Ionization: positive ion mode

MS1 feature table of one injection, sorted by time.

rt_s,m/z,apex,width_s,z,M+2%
686,115.967,2.5e1,4,-,-
686,259.206,2.4e1,5,-,-
686,229.040,1.8e1,3,-,-
686,561.376,3.5e1,3,-,-
686,186.955,2.6e1,3,-,-
686,696.412,2.0e1,5,-,-
686,115.963,1.8e1,5,-,-
687,529.245,3.3e1,9,-,-
687,701.363,3.1e1,11,-,-
687,560.165,2.4e1,4,-,-
687,338.271,1.8e1,5,-,-
687,293.209,2.3e1,8,-,-
687,140.993,1.5e1,11,-,-
687,352.149,1.4e1,4,-,-
687,532.188,1.4e1,4,-,-
688,505.238,3.2e1,3,-,-
688,955.557,2.9e1,6,-,-
688,563.169,2.2e1,4,-,-
688,112.518,1.6e1,10,-,-
689,524.311,3.9e1,3,-,-
689,452.235,7.1e1,12,-,-
689,560.178,3.0e1,5,-,-
689,141.956,2.9e1,5,-,-
689,259.202,2.7e1,7,-,-
689,471.141,2.3e1,5,-,-
690,984.517,3.7e1,7,-,-
690,158.004,1.6e1,4,-,-
691,558.163,2.8e1,7,-,-
691,287.125,2.2e1,2,-,-
691,140.998,1.6e1,5,-,-
691,278.613,1.4e1,6,-,-
691,983.540,2.8e1,3,-,-
691,985.561,2.5e1,7,-,-
691,548.280,2.2e1,4,-,-
691,559.176,1.9e1,5,-,-
692,460.275,5.3e1,13,-,-
692,288.627,2.6e1,8,-,-
692,984.536,3.8e1,4,-,-
692,240.101,2.3e1,4,-,-
692,534.200,2.0e1,6,-,-
693,998.605,1.7e1,4,-,-
693,1045.520,1.5e1,4,-,-
694,1051.588,6.6e1,7,-,-
694,334.244,3.0e1,6,-,-
694,1056.615,1.7e1,5,-,-
694,1048.521,1.4e1,4,-,-
694,568.224,5.5e1,11,-,-
694,497.307,5.0e1,6,1,-
694,1075.477,1.9e1,4,-,-
694,229.047,1.8e1,3,-,-
694,528.238,1.6e1,4,-,-
695,287.624,3.4e1,9,-,-
695,533.347,3.4e1,8,-,-
695,243.212,2.6e1,4,-,-
695,534.325,2.3e1,5,-,-
695,130.967,1.8e1,6,-,-
695,405.255,1.5e1,5,-,-
695,269.170,1.5e1,5,-,-
695,539.272,3.9e1,5,-,-
695,469.114,2.0e1,4,-,-
695,576.242,1.4e1,3,-,-
696,619.250,3.6e1,6,-,-
696,545.780,2.2e1,7,-,-
696,143.956,1.6e1,5,-,-
697,141.962,4.9e1,5,-,-
697,309.205,2.3e1,5,-,-
697,619.263,4.1e1,5,-,-
697,515.310,3.7e1,7,-,-
698,633.187,2.7e1,7,-,-
698,311.027,1.8e1,6,-,-
699,158.003,2.1e1,7,-,-
699,113.013,1.5e1,12,-,-
699,101.066,1.4e1,3,-,-
699,498.300,1.3e1,6,-,-
700,543.262,3.1e1,4,2,-
700,243.212,2.4e1,4,-,-
700,543.774,1.8e1,4,-,-
700,596.291,1.4e1,9,-,-
701,533.336,3.4e1,7,-,-
701,262.221,1.8e1,4,-,-
701,140.994,1.7e1,8,-,-
701,571.229,2.2e1,5,-,-
701,101.071,1.4e1,9,-,-
702,184.982,3.4e1,11,-,-
703,111.518,2.9e1,40,-,-
704,653.199,2.1e1,7,-,-
704,651.205,1.9e1,7,-,-
704,504.269,1.4e1,2,-,-
705,520.328,4.4e1,3,-,-
706,313.267,2.0e1,8,-,-
706,335.146,1.7e1,3,-,-
707,523.272,5.7e1,8,-,-
707,223.986,1.5e1,4,-,-
707,523.279,6.3e1,5,-,-
707,100.506,3.9e1,9,-,-
709,141.958,4.9e1,3,-,-
709,497.336,3.9e1,2,-,-
709,158.961,5.0e1,6,-,-
710,241.886,1.6e1,4,-,-
710,101.066,1.5e1,7,-,-
